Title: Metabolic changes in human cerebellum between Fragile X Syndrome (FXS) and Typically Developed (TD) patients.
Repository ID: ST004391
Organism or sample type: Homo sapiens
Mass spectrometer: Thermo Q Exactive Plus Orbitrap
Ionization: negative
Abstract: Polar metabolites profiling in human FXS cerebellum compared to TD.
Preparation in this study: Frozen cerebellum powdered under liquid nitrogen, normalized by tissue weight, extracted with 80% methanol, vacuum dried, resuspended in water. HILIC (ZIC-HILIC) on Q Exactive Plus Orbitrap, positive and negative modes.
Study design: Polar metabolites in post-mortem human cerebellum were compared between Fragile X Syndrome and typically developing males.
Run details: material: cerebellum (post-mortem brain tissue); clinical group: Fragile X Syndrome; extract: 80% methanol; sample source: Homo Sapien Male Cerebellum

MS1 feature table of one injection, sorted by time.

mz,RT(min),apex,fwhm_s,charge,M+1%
165.077,0.31,3.2e4,15,-,-
135.030,0.31,3.0e4,7,-,-
160.051,0.31,2.9e4,15,-,-
200.093,0.31,2.9e4,7,-,-
152.046,0.31,2.9e4,6,-,-
150.030,0.31,2.8e4,7,-,-
116.024,0.31,2.8e4,13,-,-
133.040,0.31,2.7e4,6,-,-
120.019,0.31,2.7e4,4,-,-
139.050,0.31,2.5e4,7,-,-
190.073,0.31,2.2e4,7,-,-
191.057,0.31,2.1e4,7,-,-
204.088,0.31,1.9e4,16,-,-
124.000,0.31,1.8e4,26,-,-
229.084,0.31,1.7e4,6,-,-
148.051,0.33,1.2e5,25,-,-
131.035,0.33,1.1e5,9,-,-
130.040,0.33,1.0e5,23,-,-
118.040,0.33,7.5e4,13,-,-
189.077,0.33,5.7e4,22,-,-
172.062,0.33,5.7e4,13,-,-
198.078,0.33,5.1e4,10,-,-
144.056,0.33,4.6e4,23,-,-
213.089,0.33,4.3e4,9,-,-
184.062,0.33,3.3e4,15,-,-
164.082,0.33,3.2e4,7,-,-
202.073,0.33,2.9e4,7,-,-
187.061,0.33,2.8e4,20,-,-
94.029,0.33,2.7e4,6,-,-
212.094,0.33,2.6e4,13,-,-
122.024,0.33,2.2e4,18,-,-
203.093,0.33,2.1e4,7,-,-
191.093,0.33,1.9e4,9,-,-
91.021,0.36,1.8e5,28,-,-
99.044,0.36,2.2e4,13,-,-
209.001,0.36,2.1e4,10,-,-
82.960,0.36,2.0e4,19,-,-
93.000,0.36,1.9e4,18,-,-
116.070,0.38,2.0e4,25,-,-
164.954,0.38,1.8e4,19,-,-
82.028,0.41,1.7e5,7,-,-
131.035,0.41,8.1e4,7,-,-
95.024,0.41,6.8e4,15,-,-
97.039,0.41,6.1e4,7,-,-
100.039,0.41,5.1e4,7,-,-
152.045,0.41,3.7e4,6,-,-
115.050,0.41,3.5e4,10,-,-
130.050,0.41,2.3e4,59,-,-
213.143,0.43,2.0e4,18,-,-
113.023,0.43,1.9e4,15,-,-
121.028,0.45,2.0e5,18,-,-
145.051,0.48,1.1e5,12,-,-
170.081,0.48,2.0e4,13,-,-
163.911,0.48,1.9e4,9,-,-
146.060,0.50,1.9e4,31,-,-
94.992,0.50,1.9e4,22,-,-
91.029,0.53,9.8e4,9,-,-
198.078,0.53,3.0e4,9,-,-
213.089,0.58,2.8e4,4,-,-
186.114,0.58,2.6e4,32,-,-
91.021,0.60,1.9e5,41,-,-
112.039,0.60,3.0e4,35,-,-
130.086,0.60,2.4e4,37,-,-
93.016,0.60,2.1e4,28,-,-
183.138,0.60,1.7e4,16,-,-
122.024,0.62,2.1e4,15,-,-
133.991,0.65,1.8e5,23,-,-
121.028,0.65,1.7e5,7,-,-
82.028,0.67,1.9e5,9,-,-
134.035,0.67,1.7e5,7,-,-
150.066,0.67,1.6e5,7,-,-
123.055,0.67,1.5e5,9,-,-
99.019,0.67,1.3e5,7,-,-
130.040,0.67,1.3e5,7,-,-
163.062,0.67,1.3e5,7,-,-
133.051,0.67,1.2e5,7,-,-
131.035,0.67,1.2e5,7,-,-
124.050,0.67,1.2e5,6,-,-
138.066,0.67,1.2e5,6,-,-
186.078,0.67,1.1e5,7,-,-
159.067,0.67,1.1e5,7,-,-
121.051,0.67,1.1e5,9,-,-
107.024,0.67,1.0e5,7,-,-
147.067,0.67,1.0e5,7,-,-
122.035,0.67,1.0e5,7,-,-
111.055,0.67,9.8e4,9,-,-
81.044,0.67,9.6e4,26,-,-
162.066,0.67,9.4e4,7,-,-
118.040,0.67,9.1e4,7,-,-
114.018,0.67,8.8e4,19,-,-
198.078,0.67,8.5e4,6,-,-
173.082,0.67,8.5e4,9,-,-
110.035,0.67,8.1e4,9,-,-
189.077,0.67,7.5e4,7,-,-
93.008,0.67,7.5e4,7,-,-
177.077,0.67,7.3e4,6,-,-
125.034,0.67,6.9e4,19,-,-
146.071,0.67,6.8e4,7,-,-
134.071,0.67,6.8e4,4,-,-
95.024,0.67,6.5e4,19,-,-
108.019,0.67,6.4e4,6,-,-
165.077,0.67,5.4e4,6,-,-
149.046,0.67,5.3e4,6,-,-
108.055,0.67,5.3e4,7,-,-
111.019,0.67,5.2e4,19,-,-
161.046,0.67,4.8e4,15,-,-
173.046,0.67,4.7e4,7,-,-
161.082,0.67,4.6e4,4,-,-
116.024,0.67,4.4e4,6,-,-
213.089,0.67,4.3e4,7,-,-
146.035,0.67,4.3e4,6,-,-
96.055,0.67,4.3e4,18,-,-
119.024,0.67,4.2e4,4,-,-
216.089,0.67,4.2e4,4,-,-
152.045,0.67,4.1e4,6,-,-
184.062,0.67,4.1e4,6,-,-
160.051,0.67,4.1e4,6,-,-
135.055,0.67,3.8e4,6,-,-
225.089,0.67,3.7e4,6,-,-
166.061,0.67,3.7e4,7,-,-
200.093,0.67,3.6e4,6,-,-
187.061,0.67,3.6e4,7,-,-
164.046,0.67,3.5e4,4,-,-
135.067,0.67,3.5e4,4,-,-
212.094,0.67,3.3e4,4,-,-
201.077,0.67,3.2e4,7,-,-
162.077,0.67,3.1e4,7,-,-
191.057,0.67,2.9e4,6,-,-
183.067,0.67,2.9e4,6,-,-
191.093,0.67,2.9e4,6,-,-
158.071,0.67,2.9e4,7,-,-
214.072,0.67,2.9e4,9,-,-
204.088,0.67,2.8e4,4,-,-
203.093,0.67,2.6e4,7,-,-
210.078,0.67,2.6e4,6,-,-
119.060,0.67,2.5e4,6,-,-
228.089,0.67,2.4e4,18,-,-
243.100,0.67,2.0e4,16,-,-
179.906,0.67,1.9e4,13,-,-
120.055,0.70,1.4e5,9,-,-
171.066,0.70,1.2e5,9,-,-
157.051,0.70,1.1e5,9,-,-
175.062,0.70,7.6e4,7,-,-
172.062,0.70,4.8e4,6,-,-
202.073,0.70,3.5e4,7,-,-
133.040,0.70,2.7e4,7,-,-
100.003,0.70,2.6e4,7,-,-
122.966,0.70,2.0e4,26,-,-
168.102,0.70,1.8e4,12,-,-
167.053,0.72,1.8e4,10,-,-
170.081,0.72,1.8e4,7,-,-
91.930,0.72,1.7e4,37,-,-
134.894,0.75,1.7e5,44,-,-
156.920,0.75,2.1e4,32,-,-
122.032,0.80,2.1e4,15,-,-
199.097,0.80,1.7e4,9,-,-
91.029,0.82,1.4e5,9,-,-
186.078,0.82,8.8e4,9,-,-
177.077,0.82,5.7e4,9,-,-
144.056,0.82,5.6e4,18,-,-
172.062,0.82,5.2e4,6,-,-
149.046,0.82,4.6e4,9,-,-
201.077,0.82,3.9e4,9,-,-
184.062,0.82,3.8e4,9,-,-
160.051,0.82,3.4e4,9,-,-
200.093,0.82,3.3e4,7,-,-
146.035,0.82,3.3e4,6,-,-
212.093,0.82,2.8e4,10,-,-
203.093,0.82,2.8e4,9,-,-
133.040,0.82,2.6e4,7,-,-
191.093,0.82,2.4e4,7,-,-
204.088,0.82,2.4e4,7,-,-
158.046,0.82,2.4e4,6,-,-
255.100,0.82,2.3e4,9,-,-
239.105,0.82,2.0e4,22,-,-
162.077,0.82,1.7e4,7,-,-
150.066,0.84,1.2e5,9,-,-
198.078,0.84,4.7e4,9,-,-
134.071,0.84,4.0e4,9,-,-
150.030,0.84,3.0e4,6,-,-
161.082,0.84,2.9e4,7,-,-
151.050,0.84,2.6e4,42,-,-
121.028,0.87,1.9e5,12,-,-
210.078,0.89,3.0e4,7,-,-
91.930,0.89,1.8e4,19,-,-
135.055,0.92,2.7e4,9,-,-
172.105,0.92,2.2e4,28,-,-
197.154,0.92,1.9e4,9,-,-
118.932,0.94,2.6e4,59,-,-
101.059,0.97,1.1e5,29,-,-
116.070,0.97,2.0e4,9,-,-
156.066,0.97,1.8e4,16,-,-
157.051,0.99,1.2e5,7,-,-
189.077,0.99,6.1e4,13,-,-
225.089,0.99,3.7e4,4,-,-
110.023,0.99,3.2e4,29,-,-
152.046,0.99,2.8e4,6,-,-
127.050,0.99,2.6e4,10,-,-
135.066,0.99,2.4e4,7,-,-
113.023,0.99,2.0e4,19,-,-
